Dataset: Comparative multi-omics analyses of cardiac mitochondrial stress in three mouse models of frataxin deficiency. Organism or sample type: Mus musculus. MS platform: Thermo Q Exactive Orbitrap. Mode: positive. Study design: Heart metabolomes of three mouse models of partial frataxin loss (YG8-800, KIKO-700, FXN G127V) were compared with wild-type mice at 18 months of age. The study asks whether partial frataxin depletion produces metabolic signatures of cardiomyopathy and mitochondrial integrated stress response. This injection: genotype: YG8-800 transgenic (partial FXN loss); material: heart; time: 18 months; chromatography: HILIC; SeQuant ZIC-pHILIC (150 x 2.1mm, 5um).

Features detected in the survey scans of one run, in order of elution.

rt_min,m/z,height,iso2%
2.11,167.007,1.5e5,-
2.11,154.023,1.4e5,-
2.11,154.077,1.2e5,-
2.11,141.010,1.1e5,-
2.11,129.069,1.1e5,-
2.11,301.164,1.0e5,-
2.11,211.132,9.0e4,-
2.11,392.283,8.4e4,-
2.11,115.075,5.0e4,-
2.13,608.385,4.1e5,-
2.13,652.410,2.1e5,-
2.13,518.317,1.9e5,-
2.13,128.061,1.9e5,-
2.13,269.174,1.6e5,-
2.13,363.175,1.6e5,-
2.13,377.231,1.5e5,-
2.13,284.169,1.5e5,-
2.13,427.266,1.3e5,-
2.13,369.263,1.2e5,-
2.13,347.203,1.1e5,-
2.13,269.135,1.0e5,-
2.13,357.245,9.1e4,-
2.13,173.117,8.4e4,-
2.13,331.186,5.5e4,-
2.13,166.038,4.9e4,-
2.13,218.154,4.3e4,-
2.13,144.093,3.9e4,-
2.13,101.038,2.7e4,-
2.15,692.405,3.7e5,-
2.15,84.064,3.7e5,-
2.15,115.053,2.3e5,-
2.15,229.143,2.3e5,-
2.15,496.303,1.6e5,-
2.15,313.237,1.4e5,-
2.15,586.295,1.1e5,-
2.15,365.231,1.0e5,-
2.15,342.248,9.8e4,-
2.15,140.026,5.6e4,-
2.15,121.101,4.9e4,-
2.15,137.014,4.4e4,-
2.15,139.112,3.7e4,-
2.17,189.046,4.1e5,-
2.17,325.221,1.9e5,-
2.17,116.061,1.8e5,-
2.17,248.083,1.5e5,-
2.17,190.050,1.2e5,-
2.17,411.217,1.2e5,-
2.17,328.247,1.1e5,-
2.17,824.482,1.1e5,-
2.17,565.282,4.9e4,-
2.17,340.211,4.3e4,-
2.17,181.028,3.0e4,-
2.19,311.221,2.8e5,-
2.19,151.030,2.1e5,-
2.19,169.042,1.6e5,-
2.19,370.258,1.3e5,-
2.19,191.127,1.2e5,-
2.19,129.069,1.2e5,-
2.19,236.084,1.1e5,-
2.19,195.138,1.0e5,-
2.19,357.200,9.7e4,-
2.19,186.112,9.6e4,-
2.19,223.117,8.7e4,-
2.19,250.080,7.6e4,-
2.19,155.081,7.2e4,-
2.19,125.011,3.6e4,-
2.22,149.117,2.5e5,-
2.22,146.117,1.6e5,-
2.22,261.133,1.4e5,-
2.22,278.159,1.3e5,-
2.22,180.102,1.3e5,-
2.22,153.070,1.2e5,-
2.22,372.274,1.1e5,-
2.22,240.143,9.8e4,-
2.22,232.190,9.1e4,-
2.22,406.261,7.8e4,-
2.22,294.214,6.9e4,-
2.22,164.034,6.4e4,-
2.24,225.081,1.6e5,-
2.24,375.214,1.2e5,-
2.24,243.122,1.2e5,-
2.24,536.313,9.7e4,-
2.24,302.232,8.0e4,-
2.24,437.235,7.2e4,-
2.24,496.805,7.1e4,-
2.24,354.284,6.8e4,-
2.24,415.253,6.3e4,-
2.24,452.277,5.9e4,-
2.24,298.245,5.1e4,-
2.24,441.245,5.1e4,-
2.26,222.068,1.5e5,-
2.26,283.114,1.3e5,-
2.26,209.138,9.1e4,-
2.26,138.994,8.4e4,-
2.26,351.192,8.1e4,-
2.26,226.069,7.0e4,-
2.26,183.101,6.8e4,-
2.26,151.111,6.6e4,-
2.26,362.217,6.5e4,-
2.26,477.229,6.2e4,-
2.26,214.180,5.1e4,-
2.26,227.078,5.1e4,-
2.26,312.252,4.9e4,-
2.28,206.073,3.8e5,41
2.28,472.275,3.7e5,-
2.28,210.170,3.3e5,-
2.28,293.210,2.2e5,-
2.28,182.154,2.0e5,-
2.28,561.330,1.5e5,-
2.28,346.258,1.4e5,-
2.28,164.074,1.3e5,-
2.28,481.178,9.7e4,-
2.28,117.091,9.1e4,-
2.28,196.118,7.4e4,-
2.28,476.223,7.2e4,-
2.28,179.091,6.8e4,-
2.28,488.223,6.5e4,-
2.28,352.217,6.0e4,-
2.28,158.117,5.7e4,-
2.28,453.209,5.1e4,-
2.28,155.106,4.9e4,-
2.28,393.177,3.9e4,-
2.30,215.125,2.4e5,-
2.30,337.235,2.0e5,-
2.30,371.227,1.8e5,-
2.30,218.175,1.2e5,-
2.30,122.096,9.0e4,-
2.30,393.209,8.1e4,-
2.30,275.200,6.4e4,-
2.30,118.065,6.3e4,-
2.30,307.189,5.8e4,-
2.30,259.205,5.7e4,-
2.30,293.191,4.7e4,-
2.30,327.215,4.5e4,-
2.30,563.346,4.1e4,-
2.30,359.219,3.9e4,-
2.30,113.059,3.3e4,-
2.32,428.248,2.2e5,-
2.32,135.101,1.4e5,-
2.32,212.164,1.3e5,-
2.32,203.139,1.0e5,-
2.32,165.031,8.4e4,-
2.32,182.057,8.4e4,-
2.32,344.206,7.7e4,-
2.32,493.178,7.2e4,-
2.32,204.138,6.9e4,-
2.32,318.001,6.8e4,-
2.32,206.058,6.6e4,-
2.32,409.183,6.0e4,-
2.32,310.237,6.0e4,-
2.32,139.075,4.4e4,-
2.32,180.138,4.3e4,-
2.32,267.159,4.0e4,-
2.32,474.792,3.3e4,-
2.34,237.105,2.4e5,-
2.34,351.214,1.6e5,-
2.34,156.138,1.4e5,-
2.34,420.258,7.8e4,-
2.34,267.115,6.5e4,-
2.34,228.232,6.2e4,-
2.34,229.190,4.8e4,-
2.34,276.975,4.2e4,-
2.34,223.154,3.7e4,-
2.34,269.099,3.6e4,-
2.34,420.331,3.0e4,-
2.34,243.206,2.9e4,-
2.34,153.102,2.7e4,-
2.36,213.159,6.3e4,-
2.36,339.250,6.2e4,-
2.36,166.122,5.5e4,-
2.36,289.162,5.4e4,-
2.36,219.113,4.9e4,-
2.36,252.156,4.1e4,-
2.36,132.077,3.4e4,-
2.36,202.086,2.8e4,-
2.38,251.084,1.4e5,-
2.38,349.183,1.1e5,-
2.38,370.294,8.9e4,-
2.38,267.180,7.6e4,-
2.38,257.135,7.0e4,-
2.38,305.170,6.8e4,-
2.38,215.175,6.1e4,-
2.38,172.133,6.0e4,-
2.38,365.156,5.5e4,-
2.38,284.206,4.9e4,-
2.38,221.169,4.6e4,-
2.38,193.002,3.9e4,-
2.38,141.091,2.9e4,-
2.38,168.102,2.7e4,-
2.38,287.159,2.6e4,-
2.40,181.079,2.3e5,-
2.40,349.198,1.4e5,-
2.40,384.222,8.5e4,-
2.40,152.107,5.6e4,-
2.40,199.144,4.9e4,-
2.40,185.092,3.3e4,-
2.40,225.048,3.2e4,-
2.40,136.076,2.9e4,-
2.40,182.117,2.5e4,-
2.42,305.156,3.1e5,-
2.42,309.205,2.0e5,-
2.42,269.210,1.9e5,-
2.42,223.052,9.8e4,-
2.42,344.242,9.2e4,-
2.42,291.195,8.0e4,-
2.42,321.130,7.5e4,-
2.42,139.123,7.1e4,-
2.42,327.152,6.0e4,-
2.42,367.196,4.7e4,-
2.42,153.138,4.0e4,-
2.42,185.128,3.6e4,-
2.42,225.195,3.2e4,-
2.42,325.200,2.9e4,-
2.42,171.138,2.7e4,-
2.44,368.279,2.4e5,-
2.44,126.091,9.8e4,-
2.44,143.107,4.0e4,-
2.44,179.128,3.0e4,-
2.47,308.221,2.2e5,-
2.47,329.231,8.1e4,-
2.47,196.096,7.7e4,-
2.47,209.138,5.2e4,-
2.47,267.195,5.0e4,-
2.47,255.159,4.7e4,-
2.47,209.072,2.6e4,-
2.49,168.138,6.0e4,-
2.49,226.098,4.8e4,-
2.51,184.169,1.1e5,-
2.51,366.263,7.7e4,-
2.51,154.122,7.0e4,-
2.51,198.149,5.2e4,-
2.51,441.331,5.0e4,-
2.51,186.112,4.8e4,-
2.51,340.196,3.5e4,-
2.51,323.169,3.1e4,-
2.51,184.133,2.9e4,-
2.51,185.117,2.9e4,-
2.51,404.263,2.5e4,-
2.53,244.154,9.4e4,-
2.53,277.104,8.7e4,-
2.53,140.107,6.3e4,-
2.53,167.106,4.3e4,-
2.53,201.159,4.3e4,-
2.53,225.109,3.8e4,-
2.53,273.167,3.8e4,-
2.53,280.121,3.6e4,-
2.53,130.050,3.2e4,-
2.53,206.054,2.9e4,-
2.53,158.081,2.6e4,-
2.55,344.279,1.8e5,-
2.55,221.128,8.4e4,-
2.55,205.041,6.4e4,-
2.55,252.126,5.5e4,-
2.55,284.146,5.4e4,-
2.55,262.165,5.2e4,-
2.55,343.266,5.1e4,-
2.55,214.141,3.7e4,-
2.55,148.097,3.3e4,-
2.55,211.180,2.7e4,-
2.55,404.248,2.6e4,-
2.55,291.154,2.5e4,-
2.57,221.122,3.8e5,-
2.57,387.175,1.7e5,-
2.57,409.157,1.4e5,-
2.57,404.202,1.1e5,-
2.57,195.057,9.0e4,-
2.57,156.102,4.6e4,-
2.57,167.118,3.3e4,-
2.57,197.054,3.0e4,-
2.57,147.091,2.9e4,-
2.57,630.285,2.6e4,-
2.59,272.185,3.0e5,-
2.59,369.165,2.1e5,-
2.59,157.083,1.5e5,-
2.59,177.046,8.5e4,-
2.59,204.057,8.4e4,-
2.59,441.213,8.3e4,-
2.59,267.171,6.5e4,-
2.59,186.149,4.8e4,-
2.59,134.071,3.4e4,-
2.59,218.211,3.1e4,-
2.59,179.043,2.5e4,-
2.62,477.190,3.8e5,39
2.62,222.109,3.3e5,-
2.62,342.263,2.3e5,-
2.62,104.107,5.3e4,-
2.62,400.151,4.8e4,-
2.62,129.066,4.7e4,-
2.62,123.091,4.4e4,-
2.62,372.274,4.1e4,-
2.62,195.087,3.5e4,-
2.62,279.093,3.2e4,-
2.62,164.052,2.8e4,-
2.62,374.238,2.6e4,-
2.62,292.035,2.5e4,-
2.64,117.102,5.4e4,-
2.64,137.107,3.1e4,-
2.64,412.305,3.0e4,-
2.64,685.201,3.0e4,-
2.64,171.076,2.9e4,-
2.64,376.305,2.7e4,-
2.64,760.218,2.6e4,-
2.66,221.101,2.6e5,-
2.66,128.107,1.4e5,-
2.66,340.247,8.9e4,-
2.66,130.122,8.6e4,-
2.66,187.144,6.8e4,-
2.66,252.066,6.7e4,-
2.66,300.056,5.5e4,-
2.66,344.254,4.4e4,-
2.66,274.048,3.4e4,-
2.66,106.065,3.1e4,-
2.68,231.123,1.4e5,-
2.68,233.078,1.0e5,-
2.68,271.115,9.9e4,-
2.68,340.259,8.5e4,-
2.68,133.086,6.0e4,-
2.68,177.112,5.1e4,-
2.68,215.138,4.4e4,-
2.68,170.117,3.7e4,-
2.68,331.247,3.3e4,-
2.68,272.221,2.5e4,-
2.68,376.195,2.5e4,-
2.70,125.107,2.3e5,-
2.70,331.204,8.6e4,-
2.70,453.342,5.0e4,-
2.70,685.389,4.4e4,-
2.70,183.113,4.3e4,-
2.70,253.175,3.9e4,-
2.70,328.248,2.6e4,-
2.72,332.170,9.5e4,-
2.72,172.096,6.3e4,-
2.72,275.213,4.8e4,-
2.72,162.076,3.3e4,-
2.72,144.927,3.2e4,-
2.72,257.149,2.7e4,-
2.74,401.129,2.7e5,-
2.74,147.066,5.3e4,-
2.74,178.089,4.0e4,-
2.74,330.211,3.1e4,-
2.74,270.131,2.9e4,-
2.74,140.010,2.9e4,-
2.74,214.145,2.5e4,-
2.74,360.222,2.4e4,-
2.77,218.982,1.1e5,-
2.77,137.071,5.9e4,-
2.77,383.026,5.4e4,-
2.77,207.124,4.7e4,-
2.77,284.089,4.7e4,-
2.77,241.058,4.3e4,-
2.77,204.105,3.8e4,-
2.77,200.145,3.1e4,-
2.77,199.037,3.0e4,-
2.77,254.078,3.0e4,-
2.77,212.068,2.7e4,-
2.79,226.083,8.5e4,-
2.79,378.071,5.9e4,-
2.79,139.086,4.6e4,-
2.79,541.348,4.1e4,-
2.79,183.149,3.5e4,-
2.79,254.114,3.3e4,-
2.79,209.138,2.9e4,-
2.79,517.330,2.8e4,-
2.81,130.086,3.4e5,-
2.81,189.073,1.5e5,-
2.81,386.289,1.1e5,-
2.81,110.060,6.6e4,-
2.83,384.274,2.7e5,-
2.83,227.127,2.2e5,-
2.83,129.102,9.2e4,-
2.83,272.104,5.9e4,-
2.83,244.154,4.9e4,-
2.83,205.086,2.6e4,-
2.83,262.110,2.6e4,-
2.85,249.108,1.3e5,-
2.85,227.175,1.3e5,-
2.85,271.089,1.3e5,-
2.85,134.081,7.2e4,-
2.85,173.128,4.6e4,-
2.85,159.076,4.6e4,-
2.85,359.134,4.0e4,-
2.85,233.149,3.7e4,-
2.85,415.156,3.4e4,-
2.85,379.084,3.1e4,-
2.85,266.134,2.4e4,-
2.87,238.110,1.2e5,-
2.87,375.211,5.1e4,-
2.87,377.198,4.6e4,-
2.87,289.228,4.2e4,-
2.87,316.196,4.0e4,-
2.87,317.189,3.2e4,-
2.87,209.117,2.4e4,-
2.89,111.091,2.4e5,-
2.89,279.170,2.0e5,-
2.89,312.216,1.9e5,-
2.89,277.216,1.1e5,-
2.89,169.133,1.0e5,-
2.89,142.086,7.2e4,-
2.89,302.232,5.8e4,-
2.89,155.106,5.7e4,-
